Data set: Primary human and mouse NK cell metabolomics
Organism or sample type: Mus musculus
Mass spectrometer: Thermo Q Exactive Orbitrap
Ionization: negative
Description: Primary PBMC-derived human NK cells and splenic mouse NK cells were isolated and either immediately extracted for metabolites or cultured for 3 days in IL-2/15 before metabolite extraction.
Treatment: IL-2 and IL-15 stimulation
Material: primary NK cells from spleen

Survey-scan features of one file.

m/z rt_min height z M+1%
402.192 23.98 1.2e4 - -
402.170 23.98 1.0e4 - -
318.164 23.98 9.4e3 - -
653.048 24.02 1.9e4 - -
239.112 24.02 1.4e4 - -
172.097 24.02 1.2e4 - -
116.042 24.02 1.1e4 - -
335.902 24.06 2.0e4 - -
117.928 24.06 1.7e4 - -
337.898 24.06 1.6e4 - -
126.904 24.06 1.6e4 - -
247.965 24.06 1.3e4 - -
244.127 24.06 1.2e4 - -
440.160 24.06 1.1e4 - -
343.213 24.06 1.1e4 - -
198.077 24.06 1.1e4 - -
182.898 24.10 1.7e4 - -
181.087 24.10 1.7e4 - -
239.060 24.10 1.6e4 - -
249.150 24.10 1.6e4 - -
485.134 24.10 1.2e4 - -
503.208 24.10 1.1e4 - -
94.977 24.15 3.3e4 - -
98.948 24.15 2.8e4 - -
110.071 24.15 2.0e4 - -
691.156 24.15 1.9e4 - -
462.983 24.15 1.6e4 - -
116.071 24.15 1.6e4 - -
366.035 24.18 2.2e4 - -
285.207 24.18 1.4e4 - -
247.155 24.18 1.4e4 - -
129.018 24.18 1.0e4 - -
166.061 24.23 2.0e4 - -
131.915 24.23 2.0e4 - -
221.155 24.23 1.7e4 - -
247.119 24.23 1.6e4 - -
79.956 24.23 1.6e4 - -
261.001 24.23 1.2e4 - -
211.108 24.23 1.1e4 - -
96.984 24.27 3.5e4 - -
